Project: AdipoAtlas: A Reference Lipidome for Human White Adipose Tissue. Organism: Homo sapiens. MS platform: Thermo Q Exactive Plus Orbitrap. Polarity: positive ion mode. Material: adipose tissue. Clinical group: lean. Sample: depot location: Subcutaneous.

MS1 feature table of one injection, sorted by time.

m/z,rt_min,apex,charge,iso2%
214.095,25.35,1.5e6,-,-
146.980,25.35,1.4e6,-,-
100.535,25.36,1.2e6,-,-
925.761,25.37,2.2e6,1,-
100.647,25.37,7.6e5,-,-
125.986,25.37,7.5e5,-,-
100.535,25.39,5.2e5,-,-
118.065,25.40,1.6e6,-,-
907.841,25.41,1.9e6,-,-
100.536,25.41,1.7e6,-,-
100.647,25.41,1.1e6,-,-
956.863,25.41,6.0e5,1,-
927.768,25.41,5.8e5,1,-
141.000,25.42,5.6e6,-,-
145.017,25.43,6.5e5,-,-
121.123,25.48,2.2e6,-,-
149.023,25.49,2.4e6,-,-
885.778,25.52,1.2e6,-,-
141.000,25.53,4.9e6,-,-
200.074,25.53,6.7e5,-,-
214.084,25.54,2.0e6,-,-
852.801,25.58,2.6e6,-,-
899.746,25.58,1.6e6,1,22
177.055,25.60,3.1e6,-,-
141.000,25.61,5.6e6,-,-
284.295,25.61,6.2e5,-,-
102.092,25.62,3.4e6,-,-
853.804,25.62,1.6e6,-,-
121.123,25.66,2.0e6,-,-
857.756,25.66,1.2e6,1,-
103.956,25.67,6.2e5,-,-
141.000,25.69,5.8e6,-,-
158.964,25.69,1.1e6,-,-
144.982,25.70,3.6e6,-,-
118.065,25.70,1.8e6,-,-
146.980,25.72,1.6e6,-,-
141.000,25.73,5.6e6,-,-
223.096,25.75,1.6e6,-,-
121.123,25.76,1.8e6,-,-
149.023,25.77,2.7e6,-,-
216.923,25.79,1.1e6,-,-
145.017,25.80,7.8e5,-,-
141.000,25.81,5.5e6,-,-
214.095,25.81,1.9e6,-,-
158.964,25.82,1.1e6,-,-
226.951,25.83,4.4e6,-,-
214.084,25.83,2.1e6,-,-
212.074,25.84,2.4e6,-,-
102.092,25.86,3.0e6,-,-
177.055,25.89,3.0e6,1,-
216.923,25.90,1.0e6,-,-
102.128,25.90,5.5e5,-,-
121.123,25.91,2.0e6,-,-
223.096,25.92,1.5e6,-,-
214.084,25.94,1.8e6,-,-
160.023,25.95,8.8e5,-,-
159.030,26.00,1.3e6,-,-
216.094,26.00,1.2e6,-,-
121.123,26.02,1.9e6,-,-
958.879,26.03,8.6e5,1,-
963.834,26.03,7.0e5,-,-
1426.890,26.03,5.5e5,-,-
214.095,26.05,1.6e6,-,-
103.956,26.05,6.4e5,-,-
102.092,26.06,3.4e6,1,-
964.838,26.07,5.5e5,-,-
149.023,26.08,2.7e6,-,-
223.096,26.09,1.5e6,-,-
125.986,26.10,8.4e5,-,-
214.084,26.11,2.1e6,-,-
212.074,26.11,2.5e6,-,-
121.123,26.12,1.9e6,-,-
159.030,26.12,1.3e6,-,-
216.096,26.18,1.6e6,-,-
160.023,26.19,8.5e5,1,-
146.980,26.20,1.8e6,-,-
121.123,26.21,1.9e6,-,-
932.863,26.22,2.2e6,1,22
937.819,26.22,1.8e6,1,21
953.793,26.22,6.3e5,1,-
149.023,26.24,2.7e6,-,-
114.092,26.24,1.6e6,-,-
223.096,26.24,1.5e6,-,-
214.084,26.24,1.8e6,-,-
103.956,26.24,6.9e5,-,-
141.000,26.25,5.5e6,-,-
216.923,26.26,9.7e5,-,-
121.123,26.27,1.8e6,-,-
223.096,26.29,1.6e6,-,-
214.095,26.31,1.2e6,-,-
141.000,26.32,5.3e6,-,-
906.848,26.34,3.0e6,1,18
911.803,26.34,2.1e6,1,-
121.123,26.34,1.8e6,-,-
223.096,26.37,1.6e6,-,-
141.000,26.37,5.7e6,-,-
215.089,26.37,1.7e6,-,-
214.095,26.37,1.5e6,-,-
159.030,26.37,1.2e6,-,-
160.023,26.37,8.7e5,1,-
